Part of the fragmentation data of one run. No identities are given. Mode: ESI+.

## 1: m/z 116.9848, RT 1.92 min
75.027 (7), 98.975 (100), 101.995 (14), 116.982 (5)

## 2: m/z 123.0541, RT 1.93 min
78.035 (4), 80.050 (4), 83.059 (5), 105.075 (8), 118.034 (5), 123.055 (100)

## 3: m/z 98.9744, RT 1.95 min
98.974 (100)

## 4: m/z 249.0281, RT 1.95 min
98.974 (47), 112.991 (30), 115.076 (14), 120.045 (12), 136.058 (13), 143.993 (14), 146.992 (17), 149.994 (15), 158.012 (18), 179.016 (13), 181.993 (13), 189.005 (100), 190.008 (18), 204.082 (13), 206.983 (20), 207.015 (71), 208.009 (19), 224.994 (15), 225.026 (37), 227.942 (20), 230.111 (13), 231.179 (15)

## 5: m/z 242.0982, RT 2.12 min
98.975 (82), 116.982 (12), 120.082 (15), 127.050 (19), 128.053 (13), 134.957 (13), 140.000 (45), 152.936 (14), 155.973 (23), 158.937 (13), 158.994 (46), 170.049 (21), 172.996 (14), 173.978 (13), 177.006 (40), 181.003 (17), 183.968 (19), 195.018 (20), 197.006 (12), 218.029 (15), 229.030 (18), 242.096 (100)

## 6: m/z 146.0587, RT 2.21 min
84.961 (9), 98.974 (30), 100.965 (8), 102.956 (11), 116.987 (30), 117.104 (11), 118.067 (17), 121.008 (12), 134.996 (9), 146.058 (100)

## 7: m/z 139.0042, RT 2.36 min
79.019 (10), 97.985 (13), 98.974 (100), 106.990 (20), 110.011 (7), 116.001 (4), 116.072 (4), 116.961 (6), 116.982 (24), 119.016 (7), 123.071 (9), 124.953 (4), 125.965 (6), 126.969 (9), 127.011 (11), 128.022 (8), 131.982 (6), 134.997 (6), 136.016 (8), 139.005 (54)

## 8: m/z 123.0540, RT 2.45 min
78.031 (4), 123.054 (100)

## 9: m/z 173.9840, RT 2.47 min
84.959 (38), 86.003 (32), 100.992 (14), 104.998 (10), 111.983 (47), 119.018 (11), 125.072 (12), 128.016 (47), 129.996 (11), 130.962 (12), 132.010 (37), 132.959 (100), 134.954 (12), 142.955 (33), 146.993 (13), 150.969 (47), 155.974 (88), 156.957 (33), 159.099 (16), 163.038 (10), 172.059 (23), 173.988 (83)

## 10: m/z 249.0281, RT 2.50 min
98.932 (6), 98.972 (8), 131.972 (6), 144.979 (6), 146.915 (4), 146.993 (7), 159.007 (7), 161.015 (16), 167.914 (7), 177.022 (7), 180.997 (5), 186.934 (5), 189.005 (52), 190.003 (6), 190.025 (9), 199.009 (6), 202.976 (9), 206.975 (6), 207.017 (100), 224.008 (9), 225.026 (10)

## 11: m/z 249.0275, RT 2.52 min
84.082 (9), 93.055 (9), 98.974 (28), 116.980 (12), 128.985 (17), 138.989 (9), 143.000 (33), 144.982 (7), 146.993 (22), 147.064 (6), 158.998 (10), 160.971 (5), 162.993 (8), 164.999 (10), 179.029 (20), 183.014 (9), 189.005 (100), 194.954 (8), 195.037 (11), 207.018 (44), 219.935 (8)

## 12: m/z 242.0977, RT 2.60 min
109.104 (5), 111.983 (6), 116.992 (10), 128.004 (4), 131.009 (4), 132.958 (7), 135.079 (5), 140.000 (4), 140.945 (4), 152.936 (4), 158.010 (9), 158.995 (17), 169.021 (6), 171.061 (4), 176.025 (9), 177.007 (11), 182.073 (7), 182.974 (5), 196.985 (6), 199.981 (4), 200.994 (12), 242.100 (100)

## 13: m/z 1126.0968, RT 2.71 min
146.061 (6), 159.089 (5), 160.093 (2), 170.058 (3), 188.070 (57), 189.028 (3), 205.096 (100), 206.100 (17), 208.099 (2), 246.128 (2), 376.086 (4), 441.170 (2), 527.151 (2), 677.989 (3), 713.957 (2), 757.153 (3), 789.987 (5), 824.446 (2), 875.559 (3), 921.998 (31), 923.008 (10), 925.016 (4)

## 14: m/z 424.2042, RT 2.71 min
98.023 (6), 118.060 (13), 133.052 (8), 136.063 (13), 146.061 (15), 188.071 (53), 202.107 (7), 205.099 (20), 206.110 (9), 220.117 (100), 226.961 (8), 244.968 (11), 255.036 (8), 255.990 (8), 276.071 (9), 306.003 (7), 310.981 (7), 316.988 (7), 334.061 (9), 368.975 (10), 379.029 (8), 380.032 (10)

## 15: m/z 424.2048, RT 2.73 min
81.071 (12), 87.078 (9), 124.075 (9), 144.078 (12), 146.058 (20), 170.056 (9), 184.095 (18), 188.069 (56), 189.055 (10), 189.074 (9), 202.106 (9), 205.098 (35), 220.116 (100), 221.121 (11), 224.897 (9), 262.060 (9), 323.239 (10), 330.947 (10), 364.447 (13), 367.196 (10), 382.100 (10), 395.820 (10)

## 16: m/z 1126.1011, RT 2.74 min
118.063 (6), 135.000 (2), 144.079 (3), 146.055 (3), 147.063 (2), 188.067 (41), 189.076 (3), 205.096 (100), 206.095 (12), 227.089 (3), 242.093 (2), 258.286 (3), 442.507 (2), 619.564 (2), 903.395 (2), 922.014 (28), 923.014 (8), 1037.618 (2)

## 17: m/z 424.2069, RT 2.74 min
90.057 (20), 95.083 (11), 144.083 (9), 146.061 (7), 159.097 (9), 170.058 (10), 178.123 (7), 188.071 (59), 189.076 (7), 198.121 (7), 202.112 (13), 205.096 (51), 220.065 (9), 220.119 (100), 222.957 (7), 242.100 (8), 249.064 (9), 319.199 (7), 322.156 (8), 337.052 (13), 339.206 (10), 386.193 (9)

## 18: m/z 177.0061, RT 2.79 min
98.951 (5), 98.974 (100), 104.071 (5), 112.076 (4), 116.986 (10), 117.068 (5), 129.988 (7), 130.999 (6), 132.956 (5), 134.957 (6), 140.962 (6), 144.000 (5), 148.038 (7), 156.020 (5), 157.959 (5), 158.015 (6), 158.036 (5), 158.931 (5), 158.996 (43), 159.058 (6), 172.962 (5), 177.006 (62)

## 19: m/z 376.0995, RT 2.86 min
97.027 (18), 102.058 (8), 129.100 (5), 130.068 (7), 136.060 (100), 158.930 (6), 174.046 (6), 188.065 (13), 189.125 (6), 200.042 (7), 204.906 (5), 205.097 (15), 216.968 (12), 244.093 (5), 245.128 (5), 260.109 (6), 269.097 (4), 337.205 (9), 356.199 (5), 358.148 (4), 368.788 (4), 376.103 (58)

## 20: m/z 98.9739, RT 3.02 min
87.004 (11), 89.002 (8), 98.975 (100)

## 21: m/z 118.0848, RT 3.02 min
80.010 (9), 99.994 (7), 105.019 (9), 115.026 (7), 118.086 (100)

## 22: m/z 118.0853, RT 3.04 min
96.510 (11), 118.085 (100)

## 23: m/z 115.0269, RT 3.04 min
90.947 (72), 97.967 (72), 98.007 (83), 100.945 (53), 101.019 (100)

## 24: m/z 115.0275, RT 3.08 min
90.948 (89), 100.934 (100)

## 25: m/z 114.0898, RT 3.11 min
90.949 (5), 114.090 (100)

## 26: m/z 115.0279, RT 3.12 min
74.931 (30), 100.943 (100)

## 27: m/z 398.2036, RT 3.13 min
86.096 (23), 111.071 (11), 136.069 (16), 151.047 (10), 156.069 (10), 157.092 (11), 171.160 (11), 181.044 (10), 191.884 (10), 201.121 (13), 211.958 (11), 213.130 (15), 223.112 (12), 252.995 (10), 292.195 (13), 341.174 (10), 355.108 (11), 357.213 (11), 358.237 (14), 361.184 (12), 395.702 (12), 398.204 (100)

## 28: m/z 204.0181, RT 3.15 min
86.100 (42), 98.975 (76), 102.970 (44), 140.000 (35), 145.051 (61), 146.060 (92), 150.963 (41), 158.974 (48), 160.019 (37), 161.101 (42), 163.013 (44), 175.031 (39), 179.980 (52), 180.993 (34), 181.025 (32), 183.017 (49), 183.058 (76), 185.046 (38), 186.087 (37), 188.069 (100), 189.082 (45), 201.063 (32)

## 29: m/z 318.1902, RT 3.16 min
86.098 (4), 93.067 (4), 98.069 (4), 101.072 (5), 115.075 (5), 129.101 (7), 130.050 (4), 132.103 (6), 139.086 (4), 144.046 (4), 182.125 (6), 187.064 (5), 203.102 (9), 229.111 (7), 243.159 (4), 280.139 (4), 296.156 (5), 305.681 (4), 311.127 (5), 316.200 (7), 316.674 (5), 318.192 (100)

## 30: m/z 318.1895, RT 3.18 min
84.046 (5), 97.064 (5), 115.076 (10), 139.070 (2), 144.103 (5), 157.089 (3), 158.992 (2), 174.141 (2), 203.100 (4), 212.071 (2), 217.953 (2), 231.049 (3), 241.104 (5), 245.043 (3), 252.137 (3), 258.938 (2), 259.119 (4), 260.040 (3), 270.055 (3), 286.099 (2), 316.179 (6), 318.192 (100)

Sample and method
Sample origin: Mus musculus
MS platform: maXis
Health: autism spectrum disorder model
Study: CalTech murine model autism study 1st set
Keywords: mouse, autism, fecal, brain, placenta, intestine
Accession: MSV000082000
